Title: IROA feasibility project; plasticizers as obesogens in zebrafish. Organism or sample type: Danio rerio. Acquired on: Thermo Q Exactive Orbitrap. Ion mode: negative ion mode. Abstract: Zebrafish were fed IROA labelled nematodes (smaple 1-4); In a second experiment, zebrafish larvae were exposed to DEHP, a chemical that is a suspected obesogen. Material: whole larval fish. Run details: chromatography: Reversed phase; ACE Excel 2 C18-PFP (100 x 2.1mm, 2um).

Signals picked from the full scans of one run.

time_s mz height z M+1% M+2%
36 304.914 1.7e6 1 5 -
36 154.933 4.2e5 - - -
36 434.870 3.6e5 1 12 -
36 240.896 3.3e5 - - -
36 156.929 2.2e5 1 18 70
36 246.958 1.8e5 1 20 -
36 178.957 1.8e5 - - -
36 330.909 1.7e5 1 23 -
36 152.917 1.7e5 - - -
36 284.907 1.6e5 1 29 60
36 198.923 2.6e5 - - -
36 306.926 1.7e6 1 7 -
36 218.946 1.2e6 - - -
36 262.935 8.5e5 1 6 3
36 216.930 3.1e5 - - -
36 242.894 1.7e5 1 20 65
37 172.940 7.2e5 - - -
37 164.927 2.8e5 - - -
37 170.833 3.4e5 1 7 -
37 136.872 2.5e5 1 9 45
37 168.836 2.4e5 - - -
37 180.862 2.1e5 1 8 -
37 178.864 1.9e5 - - -
37 134.875 1.9e5 - - -
37 132.868 1.7e5 - - -
37 240.928 3.7e5 1 5 -
37 224.950 1.9e5 1 14 -
38 242.943 9.4e5 1 5 2
38 226.966 5.8e5 1 16 -
38 308.914 2.0e5 - - -
38 310.930 4.1e5 1 4 -
38 228.960 3.7e5 1 7 -
38 378.919 3.7e5 1 7 11
38 220.939 2.9e5 - - -
38 294.953 2.8e5 1 19 15
38 362.940 2.4e5 1 19 15
38 84.990 4.5e5 - - -
38 446.902 3.7e5 1 10 -
38 201.968 2.3e5 - - -
38 514.896 1.6e5 - - -
38 312.942 1.1e6 1 7 -
38 424.920 7.4e5 1 10 -
38 224.963 3.9e5 - - -
38 358.921 2.6e5 - - -
38 380.904 2.6e5 1 9 -
38 128.980 2.3e5 - - -
38 114.936 1.7e5 - - -
38 156.975 2.6e6 1 4 -
38 246.944 1.6e6 1 5 -
38 314.933 1.5e6 - - -
38 290.935 5.1e5 1 8 -
38 382.921 4.0e5 1 8 -
38 268.953 2.5e5 - - -
38 213.086 1.6e5 - - -
39 452.921 2.1e6 1 8 3
39 113.989 5.2e5 - - -
39 656.882 4.3e5 1 13 5
39 518.896 2.3e5 1 13 -
39 586.880 2.1e5 1 19 -
39 316.947 5.3e6 1 6 3
39 384.936 2.7e6 1 8 3
39 520.909 1.4e6 1 9 4
39 588.894 9.3e5 1 11 4
39 334.924 3.9e5 1 8 -
39 450.907 3.3e5 - - -
39 724.873 3.0e5 1 14 -
39 248.960 7.8e6 1 5 2
39 180.973 4.2e6 1 4 1
39 536.884 8.4e5 1 11 10
39 604.874 6.0e5 1 11 12
39 672.857 3.9e5 1 13 10
39 648.876 3.1e5 1 17 -
39 740.847 3.0e5 1 16 -
39 808.837 2.2e5 1 18 12
39 792.856 2.1e5 1 16 -
39 620.845 1.8e5 1 13 21
39 112.985 2.4e7 - - -
39 468.897 9.6e5 1 8 10
39 264.934 8.0e5 1 5 7
39 400.907 7.9e5 1 7 23
39 330.905 3.3e5 1 4 -
39 552.859 2.4e5 1 13 15
39 484.872 1.8e5 - - -
39 332.921 1.0e6 1 5 -
39 128.959 5.6e5 1 2 -
39 262.919 3.5e5 - - -
40 440.893 1.7e5 - - -
40 254.916 4.1e5 - - -
40 164.947 5.9e5 - - -
40 186.929 4.4e5 - - -
40 222.050 4.3e5 1 9 -
40 216.939 2.8e5 1 6 6
41 200.965 5.2e6 - - -
41 231.099 3.2e6 1 7 2
41 110.970 2.6e6 1 2 -
41 172.022 7.2e5 - - -
41 232.944 4.6e5 - - -
41 254.926 4.1e5 - - -
41 185.094 3.1e5 1 7 -
41 230.092 2.8e5 - - -
41 322.915 2.5e5 - - -
41 241.091 1.7e5 - - -
41 164.957 1.8e6 1 1 1
41 154.062 1.4e6 1 6 -
41 104.035 9.5e5 1 4 -
41 172.958 3.0e5 - - -
41 102.956 7.1e5 - - -
41 320.925 2.5e5 - - -
41 104.954 2.5e5 - - -
41 161.994 1.9e5 - - -
41 208.947 9.2e5 1 3 2
41 208.936 6.8e5 - - -
41 146.946 6.6e5 - - -
41 220.064 3.4e5 - - -
41 148.944 2.5e5 - - -
41 118.951 2.2e5 - - -
41 118.942 2.0e5 - - -
41 283.071 1.7e5 - - -
41 221.070 3.5e6 1 7 34
41 96.960 2.8e6 - - -
41 154.928 1.6e6 - - -
41 216.928 7.2e5 - - -
41 156.925 5.0e5 - - -
41 131.046 4.2e5 - - -
41 78.958 4.2e5 - - -
41 216.919 4.1e5 - - -
41 154.919 2.8e5 - - -
41 212.886 2.1e5 - - -
41 274.888 1.8e5 - - -
41 210.932 1.7e5 - - -
41 214.883 1.7e5 - - -
42 96.969 8.2e6 - - -
42 173.104 6.3e5 1 6 -
42 92.928 5.5e5 - - -
42 259.022 5.4e5 1 7 -
42 94.924 3.8e5 - - -
42 314.907 2.3e5 - - -
42 194.946 1.9e6 - - -
42 176.936 8.5e5 - - -
42 209.080 3.9e5 1 6 32
42 194.937 2.9e5 - - -
42 346.878 1.9e5 1 22 48
42 116.983 3.9e6 - - -
42 132.946 2.1e6 - - -
42 186.965 2.1e6 1 2 -
42 124.008 1.5e6 1 2 5
42 134.943 7.1e5 - - -
42 167.997 2.6e5 - - -
42 100.988 1.7e5 - - -
42 171.006 1.7e5 - - -
42 132.030 2.7e6 1 5 1
43 197.040 6.2e6 1 0 2
43 80.974 8.7e5 1 1 51
43 116.025 2.5e5 - - -
43 191.020 2.2e5 1 5 -
43 147.030 1.8e5 - - -
43 196.037 1.7e5 - - -
43 145.062 2.3e6 1 6 -
43 184.985 3.4e5 - - -
43 210.972 1.9e5 - - -
43 197.807 2.2e6 1 2 51
43 215.033 2.2e6 1 7 33
43 195.810 1.8e6 1 3 -
43 160.842 3.4e5 - - -
43 162.839 2.9e5 - - -
43 201.802 2.5e5 - - -
43 154.898 2.3e5 - - -
43 277.034 2.0e5 - - -
43 204.980 9.3e5 1 5 2
43 203.983 2.1e5 - - -
44 118.051 6.2e5 1 5 -
44 164.927 2.3e5 - - -
44 140.994 1.9e5 1 19 35
44 179.056 7.4e5 1 8 -
44 225.062 3.1e5 1 8 -
44 190.998 2.2e5 1 3 12
44 140.976 1.8e5 - - -
44 202.999 4.1e6 - - -
44 202.002 2.9e6 - - -
44 177.002 1.3e6 1 2 3
44 201.005 7.8e5 - - -
44 176.005 6.4e5 - - -
44 205.013 5.8e5 - - -
44 114.984 5.8e5 1 3 -
44 245.012 5.3e5 - - -
44 204.017 4.6e5 - - -
44 290.015 3.4e5 - - -
44 291.013 2.6e5 - - -
44 89.024 2.0e5 - - -
44 262.038 1.8e5 - - -
45 132.995 1.4e6 1 3 1
45 246.008 1.3e6 - - -
45 247.005 1.3e6 1 4 3
45 105.017 3.4e5 - - -
45 131.998 3.3e5 - - -
45 204.994 3.1e5 - - -
45 274.982 1.8e5 1 14 -
45 104.020 1.7e5 - - -
45 289.020 1.6e5 - - -
45 146.046 2.9e6 1 6 1
45 203.998 2.1e5 - - -
45 324.092 1.6e5 1 24 -
45 302.100 2.1e5 1 12 -
45 89.075 1.8e5 - - -
45 173.966 2.3e5 - - -
46 191.946 2.5e5 - - -
46 233.009 2.0e5 - - -
46 146.966 4.1e5 - - -
46 129.976 2.2e5 - - -
46 189.001 1.9e5 - - -
46 164.039 8.8e5 1 6 5
46 174.088 2.6e5 1 7 -
47 431.105 6.4e5 1 15 5
47 387.113 5.3e5 1 17 5
47 341.109 4.0e5 1 14 4
47 161.045 2.3e5 - - -
48 308.098 7.4e5 1 13 3
48 354.061 2.0e5 1 13 4
48 232.974 3.3e5 1 6 4
48 157.037 3.1e5 1 5 -
49 82.954 1.9e5 - - -
50 152.986 4.6e5 1 5 6
50 194.103 2.3e5 1 7 -
50 105.019 2.1e5 - - -
50 110.976 1.7e5 - - -
50 282.082 2.0e5 - - -
51 503.160 3.7e5 1 22 -
51 549.168 1.7e6 1 23 -
51 617.152 1.9e5 1 26 -
51 539.140 1.6e5 1 20 34
51 593.155 1.3e6 1 24 7
52 387.113 3.9e5 1 15 5
52 431.105 2.4e5 1 18 3
53 133.992 2.4e5 - - -
53 118.998 6.4e5 - - -
53 75.008 2.7e5 - - -
54 130.062 8.4e5 - - -
54 133.081 6.6e5 1 4 -
54 88.040 3.4e5 1 5 -
54 91.059 2.5e5 1 3 -
54 198.049 2.3e5 1 6 -
54 201.068 1.8e5 - - -
54 178.984 1.6e5 - - -
59 280.104 2.8e5 - - -
61 89.075 1.7e5 - - -
63 133.014 1.2e6 1 5 2
65 196.072 9.0e5 1 8 -
66 203.056 1.9e6 1 9 1
67 88.983 2.1e5 - - -
70 175.025 4.4e5 1 8 -
70 88.899 1.6e5 - - -
70 78.985 2.1e5 - - -
73 89.024 4.2e6 1 3 1
73 157.011 5.8e5 1 4 -
73 201.038 2.9e5 1 6 -
73 218.982 2.8e5 1 9 -
73 201.001 2.5e5 1 7 5
73 187.042 1.8e5 1 5 -
78 72.992 3.0e5 - - -
85 174.041 9.3e5 1 7 1
88 150.042 1.4e6 1 6 -
94 89.075 2.1e5 - - -
95 88.899 1.8e5 - - -
102 89.075 1.9e5 - - -
102 88.899 1.7e5 - - -
106 128.035 9.5e5 1 6 -
108 167.021 2.4e6 1 6 1
108 257.016 3.5e5 1 9 -
109 89.075 1.7e5 - - -
109 88.983 2.2e5 - - -
110 88.965 1.7e5 - - -
110 89.991 7.7e5 - - -
111 414.978 1.9e5 - - -
111 197.039 5.3e7 1 0 2
111 196.037 1.4e6 - - -
111 309.017 1.2e6 1 3 -
111 417.067 8.9e5 - - -
111 265.027 3.1e5 - - -
111 280.991 2.7e5 - - -
111 116.025 2.2e6 - - -
111 90.018 3.8e5 - - -
111 219.022 3.6e5 - - -
111 191.020 3.1e5 1 9 -
111 225.031 2.6e5 - - -
111 134.036 2.2e5 - - -
111 324.982 1.8e5 - - -
112 179.029 5.1e5 - - -
112 223.036 2.3e5 - - -
114 89.991 7.7e5 - - -
114 89.010 1.6e5 - - -
115 89.075 2.1e5 - - -
115 88.899 1.6e5 - - -
119 72.992 2.2e5 - - -
119 135.031 1.0e6 1 6 -
122 89.075 2.2e5 - - -
128 89.075 1.8e5 - - -
128 88.966 1.6e5 - - -
129 90.992 3.2e5 - - -
132 89.076 1.7e5 - - -
132 152.047 2.8e5 - - -
134 89.076 1.8e5 - - -
134 88.899 1.6e5 - - -
135 121.033 2.3e6 - - -
135 117.019 2.6e5 - - -
137 89.075 2.0e5 - - -
139 218.946 2.9e5 - - -
141 89.075 2.4e5 - - -
141 88.965 1.8e5 - - -
141 88.899 1.7e5 - - -
147 151.026 5.2e5 - - -
147 89.075 2.1e5 - - -
147 88.899 1.6e5 - - -
148 88.965 1.7e5 - - -
152 89.075 2.1e5 - - -
153 88.899 1.8e5 - - -
153 136.107 1.7e5 - - -
153 220.939 5.6e5 1 7 -
157 89.076 1.8e5 - - -
157 89.075 2.3e5 - - -
157 88.899 1.8e5 - - -
158 88.966 1.7e5 - - -
162 90.992 3.2e5 - - -
166 243.061 2.2e5 1 11 -
169 89.075 2.0e5 - - -
170 90.992 3.1e5 - - -
174 90.992 3.2e5 - - -
175 137.036 1.9e5 - - -
176 88.965 1.7e5 - - -
178 89.075 1.6e5 - - -
179 89.075 1.6e5 - - -
183 88.983 2.8e5 - - -
184 146.961 2.4e5 - - -
190 89.075 1.9e5 - - -
191 88.965 1.7e5 - - -
194 320.063 3.6e5 1 14 -
195 88.966 1.7e5 - - -
197 89.991 8.3e5 - - -
199 89.075 2.1e5 - - -
201 89.075 2.2e5 - - -
202 90.992 3.4e5 1 4 -
205 254.073 1.9e5 - - -
205 186.087 1.0e6 1 4 -
205 180.066 4.2e5 1 10 -
206 89.010 1.8e5 - - -
207 89.075 2.0e5 - - -
207 129.019 1.8e5 - - -
210 90.992 3.4e5 - - -
212 89.075 2.1e5 - - -
212 88.899 1.7e5 - - -
214 89.010 1.8e5 - - -
216 180.052 2.2e5 - - -
216 178.037 4.7e5 1 5 -
217 88.965 1.8e5 - - -
218 88.899 2.0e5 - - -
218 88.983 2.6e5 - - -
218 145.051 1.7e5 1 8 -
219 72.992 1.9e5 - - -
220 89.075 1.9e5 - - -
221 89.075 2.1e5 - - -
222 89.009 1.8e5 - - -
223 88.901 1.7e5 - - -
224 89.074 1.7e5 - - -
230 89.075 1.8e5 - - -
235 90.992 3.2e5 1 4 -
237 89.991 8.6e5 - - -
237 89.075 2.7e5 - - -
237 88.899 2.2e5 - - -
239 88.965 1.8e5 - - -
241 172.940 2.0e5 - - -
245 89.075 1.8e5 - - -
248 89.010 1.8e5 - - -
249 88.965 1.8e5 - - -
249 72.992 1.8e5 - - -
254 89.075 1.8e5 - - -
256 89.991 8.4e5 - - -
258 312.942 2.0e5 - - -
258 88.965 1.7e5 - - -
264 88.965 1.7e5 - - -
266 89.075 1.7e5 - - -
268 72.992 1.8e5 - - -
270 88.965 1.8e5 - - -
274 89.991 8.4e5 - - -
274 306.926 6.6e5 - - -
275 89.010 1.8e5 - - -
278 89.009 1.9e5 - - -
279 156.975 4.6e5 - - -
280 89.075 1.7e5 - - -
280 88.899 1.7e5 - - -
280 88.965 1.9e5 - - -
281 89.991 8.2e5 - - -
281 72.992 1.9e5 - - -
284 89.075 1.9e5 - - -
284 72.992 1.6e5 - - -
284 88.899 1.9e5 - - -
286 88.965 1.9e5 - - -
288 88.899 1.7e5 - - -
289 89.075 2.1e5 - - -
295 90.992 3.3e5 - - -
296 88.899 1.7e5 - - -
296 89.075 2.3e5 - - -
